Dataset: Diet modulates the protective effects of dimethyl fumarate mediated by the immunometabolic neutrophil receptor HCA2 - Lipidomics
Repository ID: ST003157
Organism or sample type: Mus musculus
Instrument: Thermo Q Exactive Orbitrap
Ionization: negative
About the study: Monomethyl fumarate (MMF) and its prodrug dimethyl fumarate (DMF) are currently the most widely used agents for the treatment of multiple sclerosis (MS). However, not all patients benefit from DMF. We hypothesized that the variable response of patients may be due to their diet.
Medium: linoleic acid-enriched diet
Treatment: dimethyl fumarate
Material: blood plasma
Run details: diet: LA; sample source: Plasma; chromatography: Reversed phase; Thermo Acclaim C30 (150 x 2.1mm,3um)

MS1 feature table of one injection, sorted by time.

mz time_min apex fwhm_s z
953.697 16.55 1.3e5 16 1
1166.534 16.55 1.3e5 11 -
728.540 16.55 8.2e4 11 -
887.717 16.55 7.9e4 11 -
769.649 16.55 6.9e4 11 -
390.375 16.55 6.6e4 11 -
1008.661 16.55 6.5e4 26 -
1021.686 16.55 6.4e4 11 -
1089.674 16.55 4.8e4 11 -
825.687 16.55 4.0e4 11 -
826.680 16.60 7.7e5 13 1
847.695 16.60 4.9e5 15 1
900.670 16.60 1.5e5 20 -
729.546 16.60 1.2e5 17 1
1032.742 16.60 7.4e4 11 -
676.398 16.60 5.4e4 13 -
868.646 16.60 5.4e4 11 -
816.834 16.60 3.6e4 21 -
1213.768 16.60 3.5e4 19 -
486.851 16.60 3.5e4 26 -
715.622 16.65 5.1e5 12 1
896.677 16.65 3.6e5 17 1
656.576 16.70 1.1e6 13 1
688.603 16.70 8.2e5 12 1
782.608 16.70 4.4e5 16 1
742.659 16.70 4.3e5 16 1
914.690 16.70 4.1e5 15 1
1281.632 16.70 2.9e5 23 1
862.657 16.70 1.9e5 26 1
1472.582 16.70 1.9e5 30 1
1257.588 16.70 1.3e5 26 -
962.689 16.70 1.0e5 12 -
336.859 16.70 5.1e4 42 -
1878.343 16.76 1.0e6 13 1
710.632 16.76 8.7e5 10 1
1267.616 16.76 8.6e5 21 1
1946.330 16.76 7.7e5 16 1
941.696 16.76 7.3e5 16 1
808.624 16.76 6.3e5 16 1
914.782 16.76 6.0e5 13 -
2014.316 16.76 6.0e5 16 1
765.522 16.76 4.9e5 13 -
917.651 16.76 4.3e5 18 1
874.712 16.76 4.3e5 13 -
876.681 16.76 4.1e5 21 1
985.640 16.76 4.0e5 18 1
2082.304 16.76 4.0e5 13 1
1009.683 16.76 3.8e5 16 1
903.720 16.76 3.7e5 18 1
1403.591 16.76 3.6e5 26 1
946.808 16.76 3.6e5 13 -
850.667 16.76 3.4e5 21 1
1053.627 16.76 3.2e5 18 1
2695.021 16.76 3.1e5 10 -
1077.671 16.76 3.1e5 18 1
1145.659 16.76 3.1e5 21 1
1213.647 16.76 2.9e5 18 1
2150.292 16.76 2.9e5 13 -
944.669 16.76 2.7e5 16 1
1080.643 16.76 2.3e5 18 -
1121.612 16.76 2.3e5 21 1
1209.584 16.76 2.2e5 21 1
2152.303 16.76 2.1e5 15 1
844.689 16.76 2.1e5 13 -
2760.997 16.76 2.0e5 10 -
2693.015 16.76 2.0e5 13 -
1189.600 16.76 1.9e5 21 1
1012.657 16.76 1.9e5 18 1
989.650 16.76 1.7e5 13 -
2218.279 16.76 1.6e5 13 1
734.592 16.76 1.6e5 13 -
680.619 16.76 1.5e5 18 -
1095.591 16.76 1.4e5 21 -
784.503 16.76 1.4e5 12 -
1216.618 16.76 1.3e5 26 1
971.707 16.76 1.3e5 13 1
1148.627 16.76 1.3e5 21 1
867.659 16.76 1.3e5 13 -
2096.314 16.76 1.2e5 15 1
1057.636 16.76 1.2e5 13 -
1960.344 16.76 1.1e5 13 1
1125.626 16.76 1.1e5 13 -
876.611 16.76 1.1e5 26 -
2164.294 16.76 1.0e5 18 -
958.731 16.76 9.8e4 28 -
1892.352 16.76 9.7e4 13 -
1936.296 16.76 9.2e4 15 1
2286.258 16.76 9.2e4 18 1
1175.669 16.76 9.0e4 18 -
1121.766 16.76 8.1e4 31 -
2166.306 16.76 8.1e4 13 -
2006.292 16.76 7.7e4 16 -
1461.548 16.76 7.5e4 31 -
891.717 16.76 7.3e4 12 -
1608.559 16.76 6.5e4 25 -
1005.622 16.80 6.3e5 16 1
1335.603 16.80 5.4e5 23 1
888.671 16.80 4.9e5 25 1
1073.609 16.80 4.5e5 18 1
745.614 16.80 4.1e5 19 -
1141.597 16.80 3.4e5 18 1
1019.637 16.80 2.7e5 16 1
1027.605 16.80 2.2e5 18 1
959.615 16.80 1.9e5 15 -
1349.621 16.80 1.8e5 21 1
1277.570 16.80 1.8e5 21 1
650.609 16.80 1.6e5 14 -
1039.693 16.80 1.5e5 18 -
800.617 16.80 1.3e5 13 -
1004.618 16.80 1.1e5 15 -
708.652 16.80 1.1e5 30 -
658.394 16.80 1.1e5 25 1
1325.576 16.80 1.1e5 18 1
696.616 16.80 1.0e5 14 -
1107.682 16.80 9.4e4 18 -
1155.615 16.80 8.6e4 20 -
956.659 16.80 8.4e4 21 -
1243.653 16.80 7.7e4 18 -
1352.592 16.80 7.6e4 31 -
1223.597 16.80 7.1e4 17 -
682.637 16.87 6.8e5 14 1
728.643 16.87 2.6e5 21 -
1471.579 16.87 2.3e5 26 -
1417.608 16.87 1.5e5 28 1
686.427 16.87 1.3e5 40 -
1539.569 16.87 1.3e5 32 1
1189.766 16.87 1.2e5 34 1
1008.741 16.87 1.1e5 26 1
714.457 16.87 1.1e5 23 -
1345.557 16.87 1.0e5 21 1
1284.604 16.87 9.6e4 21 1
1413.549 16.87 7.4e4 26 -
1258.592 16.87 6.6e4 27 1
1553.581 16.87 6.4e4 35 1
1104.868 16.92 9.5e5 7 1
1671.382 16.92 5.2e5 7 1
1739.368 16.92 3.4e5 7 1
1807.354 16.92 3.2e5 7 1
1943.325 16.92 3.1e5 14 1
1875.341 16.92 2.9e5 7 1
938.628 16.92 2.7e5 10 -
974.588 16.92 2.6e5 10 -
940.623 16.92 1.9e5 10 -
2011.318 16.92 1.6e5 17 1
857.780 16.92 1.5e5 10 -
956.612 16.92 1.3e5 12 1
771.641 16.92 1.3e5 11 -
1607.556 16.92 1.0e5 30 -
2079.304 16.92 9.8e4 20 1
1024.601 16.92 9.7e4 12 -
1092.783 16.92 9.1e4 7 -
1485.595 16.92 9.1e4 32 1
1393.563 16.92 8.3e4 23 1
992.665 16.95 1.1e6 10 1
870.705 16.95 6.1e5 10 1
910.609 16.95 4.4e5 10 1
978.597 16.95 4.0e5 10 1
1060.651 16.95 3.2e5 10 1
888.716 16.95 2.9e5 12 -
785.626 16.95 2.0e5 12 -
933.717 16.95 1.7e5 10 1
878.672 16.95 1.5e5 10 -
1114.573 16.95 1.5e5 12 1
914.648 16.95 1.4e5 12 1
842.711 16.95 1.2e5 19 1
1007.682 16.95 1.1e5 11 -
1196.631 16.95 1.1e5 7 -
842.632 16.95 1.1e5 12 1
1092.587 16.95 8.5e4 12 -
1621.567 16.95 5.5e4 16 -
646.616 17.00 5.1e5 11 1
693.625 17.00 4.4e5 11 -
709.612 17.00 2.5e5 11 -
1171.783 17.00 1.6e5 18 1
942.813 17.00 1.4e5 7 -
955.606 17.00 1.2e5 12 -
1074.667 17.00 6.8e4 11 -
1264.617 17.00 6.1e4 9 -
711.629 17.04 7.4e5 11 -
684.610 17.04 7.0e5 11 -
938.691 17.04 5.1e5 18 1
686.606 17.04 2.3e5 9 -
793.556 17.04 6.7e4 8 -
1016.802 17.04 5.7e4 11 -
976.741 17.07 1.0e5 10 1
953.699 17.07 3.7e4 11 -
738.666 17.10 1.8e5 16 1
1147.782 17.10 1.3e5 20 1
922.695 17.10 4.8e4 23 1
780.596 17.10 4.7e4 11 -
692.660 17.13 1.3e5 11 1
664.629 17.13 9.2e4 18 1
685.614 17.17 5.1e5 21 1
834.647 17.17 9.6e4 14 1
1002.756 17.17 7.6e4 18 1
750.531 17.17 4.3e4 10 -
786.521 17.17 4.1e4 8 1
622.618 17.20 9.6e5 12 1
658.595 17.20 4.4e5 12 1
706.640 17.20 3.3e5 10 1
810.643 17.20 2.2e5 35 1
660.634 17.20 1.8e5 10 1
696.611 17.20 1.1e5 10 -
723.630 17.20 9.1e4 10 1
767.542 17.20 5.6e4 10 -
720.656 17.20 5.3e4 10 -
736.612 17.20 3.7e4 8 -
784.523 17.20 3.7e4 8 -
1057.802 17.20 3.5e4 14 1
844.648 17.23 7.4e4 22 1
772.627 17.23 6.0e4 10 1
1068.793 17.23 4.1e4 19 1
840.699 17.23 3.4e4 7 -
668.572 17.26 7.2e4 10 -
862.713 17.29 4.3e5 15 1
982.677 17.29 1.0e5 17 1
930.701 17.29 9.0e4 15 1
952.742 17.29 5.6e4 12 1
1050.666 17.29 5.3e4 17 1
918.733 17.29 3.9e4 7 -
846.681 17.29 3.6e4 23 -
914.690 17.33 5.6e5 15 1
1052.733 17.33 2.0e5 12 1
812.702 17.33 1.4e5 12 -
555.480 17.33 1.3e5 10 1
1139.755 17.33 7.7e4 17 1
998.689 17.33 6.7e4 13 -
746.567 17.33 5.4e4 13 1
848.677 17.33 5.3e4 10 -
1118.654 17.33 4.7e4 15 1
1256.689 17.33 4.6e4 10 1
984.746 17.37 9.6e5 12 1
677.553 17.37 3.7e5 10 1
780.636 17.37 3.1e5 10 1
858.711 17.37 2.9e5 10 -
756.675 17.37 2.7e5 11 1
808.626 17.37 1.7e5 12 -
960.828 17.37 1.5e5 11 1
830.546 17.37 1.5e5 11 1
726.664 17.37 1.3e5 11 1
828.546 17.37 1.3e5 10 1
765.560 17.37 9.2e4 11 -
794.556 17.37 8.7e4 10 1
1120.720 17.37 8.2e4 13 1
766.567 17.37 7.6e4 10 -
789.674 17.37 6.7e4 10 -
848.624 17.37 6.1e4 10 -
1188.702 17.37 6.0e4 11 1
978.758 17.37 5.7e4 16 1
926.693 17.37 5.3e4 10 -
1197.798 17.37 3.7e4 14 -
1024.849 17.37 3.5e4 20 -
755.531 17.37 3.5e4 10 -
925.668 17.37 3.4e4 35 -
724.649 17.40 2.4e5 12 1
1165.771 17.40 2.2e5 20 1
779.539 17.40 1.7e5 18 1
796.522 17.40 1.6e5 12 1
769.510 17.40 1.4e5 12 1
762.529 17.40 1.1e5 12 1
794.592 17.40 9.6e4 11 1
928.800 17.40 9.3e4 12 1
762.561 17.40 8.4e4 12 1
826.625 17.40 8.2e4 11 1
836.656 17.40 6.2e4 20 -
1215.786 17.40 5.7e4 14 1
764.680 17.40 5.6e4 7 -
716.542 17.40 5.0e4 9 1
1084.774 17.40 4.4e4 9 1
757.648 17.40 4.4e4 7 -
1010.762 17.43 4.1e5 16 1
748.610 17.43 1.3e5 9 1
1078.747 17.43 1.0e5 14 1
1187.752 17.43 5.9e4 21 -
714.544 17.43 5.8e4 9 -
1146.737 17.43 4.6e4 12 1
710.634 17.45 7.5e4 19 -
1282.640 17.45 7.3e4 19 -
1000.767 17.45 4.5e4 13 -
1073.768 17.45 3.9e4 19 -
983.736 17.45 3.5e4 13 -
941.699 17.48 5.1e5 19 1
1009.687 17.48 2.6e5 19 1
1077.674 17.48 2.1e5 19 1
813.688 17.48 1.9e5 17 1
1145.662 17.48 1.8e5 17 1
664.628 17.48 1.3e5 17 1
1214.653 17.48 9.0e4 19 1
1036.778 17.48 8.2e4 25 1
998.793 17.48 5.7e4 8 -
1033.752 17.48 4.3e4 8 -
955.716 17.48 3.4e4 17 1
696.653 17.52 6.1e4 15 -
902.733 17.52 5.2e4 23 -
870.709 17.56 9.8e5 13 1
784.627 17.56 5.0e5 16 1
824.703 17.56 3.2e5 13 1
938.696 17.56 1.9e5 14 1
983.785 17.56 9.8e4 14 1
887.695 17.56 8.3e4 13 -
974.755 17.56 7.9e4 13 1
1149.803 17.59 1.9e5 25 -
1191.786 17.59 1.8e5 27 1
852.615 17.59 1.3e5 16 1
920.604 17.59 8.2e4 14 1
902.690 17.59 8.1e4 17 1
1220.853 17.59 8.0e4 13 1
1213.768 17.59 5.7e4 20 -
988.592 17.59 5.6e4 14 1
442.896 17.59 5.6e4 15 -
524.900 17.59 5.5e4 18 -
1056.579 17.59 5.5e4 11 -
878.632 17.59 5.2e4 33 1
863.683 17.59 5.0e4 11 -
604.875 17.59 4.8e4 15 -
650.872 17.59 4.7e4 33 -
398.953 17.59 4.2e4 13 -
1218.796 17.59 4.1e4 25 -
1203.620 17.59 4.0e4 14 -
1124.566 17.59 4.0e4 11 -
818.632 17.59 4.0e4 21 1
1227.664 17.59 3.8e4 16 -
1014.606 17.59 3.8e4 13 -
1135.633 17.59 3.5e4 19 -
986.764 17.64 9.6e5 13 1
361.165 17.64 6.5e5 10 1
452.925 17.64 3.6e5 15 -
1028.736 17.64 3.0e5 10 1
1123.787 17.64 2.4e5 23 1
678.645 17.64 2.3e5 12 1
316.949 17.64 1.8e5 15 -
378.155 17.64 1.8e5 15 1
1054.750 17.64 1.8e5 13 1
293.177 17.64 1.7e5 15 1
1096.723 17.64 1.5e5 10 1
384.937 17.64 1.5e5 17 -
812.658 17.64 1.5e5 15 1
1164.709 17.64 1.4e5 10 1
466.941 17.64 1.4e5 15 -
900.712 17.64 1.3e5 25 1
1232.696 17.64 1.2e5 10 1
1300.685 17.64 9.6e4 10 1
1122.738 17.64 9.0e4 13 -
592.888 17.64 7.8e4 17 -
580.869 17.64 6.8e4 17 -
1368.671 17.64 6.4e4 10 1
1258.713 17.64 6.4e4 12 1
496.952 17.64 6.2e4 15 -
582.884 17.64 5.8e4 15 -
1060.778 17.64 5.7e4 15 1
311.203 17.64 5.6e4 48 -
1326.701 17.64 5.5e4 12 -
512.881 17.64 5.2e4 17 -
706.641 17.64 4.7e4 10 -
590.906 17.64 4.2e4 15 -
469.915 17.64 4.0e4 15 -
514.896 17.64 4.0e4 18 -
438.100 17.64 3.8e4 18 -
345.000 17.64 3.6e4 23 -
998.751 17.64 3.6e4 14 -
405.191 17.64 3.6e4 13 -
394.893 17.69 1.6e5 17 -
598.857 17.69 1.5e5 17 -
1048.766 17.69 1.3e5 10 1
666.844 17.69 1.1e5 57 -
612.872 17.69 9.3e4 35 -
530.869 17.69 9.2e4 17 -
408.908 17.69 8.5e4 15 -
472.836 17.69 8.1e4 15 -
1190.725 17.69 7.8e4 12 -
626.364 17.69 6.7e4 10 -
540.824 17.69 6.0e4 15 -
544.885 17.69 5.6e4 22 -
462.881 17.69 5.1e4 17 -
1174.804 17.69 5.1e4 31 -
486.852 17.69 4.9e4 20 -
477.470 17.69 4.7e4 10 -
676.799 17.69 4.6e4 36 -
608.813 17.69 4.4e4 20 -
326.905 17.69 4.0e4 17 -
554.840 17.69 3.7e4 20 -
558.890 17.69 3.7e4 27 -
690.816 17.69 3.4e4 56 -
834.647 17.73 8.9e4 10 -
734.832 17.73 8.1e4 109 -
990.610 17.73 3.7e4 15 1
1070.746 17.73 3.6e4 10 -
786.644 17.78 4.3e5 15 1
982.800 17.78 3.8e5 10 1
1150.806 17.78 1.4e5 25 1
720.657 17.78 1.2e5 10 1
854.632 17.78 8.9e4 15 1
674.650 17.78 5.7e4 10 1
1217.795 17.78 4.9e4 35 -
922.622 17.78 4.7e4 15 -
682.641 17.81 9.9e5 10 1
636.635 17.81 5.6e5 10 1
699.631 17.81 2.1e5 10 1
672.612 17.81 2.1e5 10 1
652.630 17.81 1.4e5 10 1
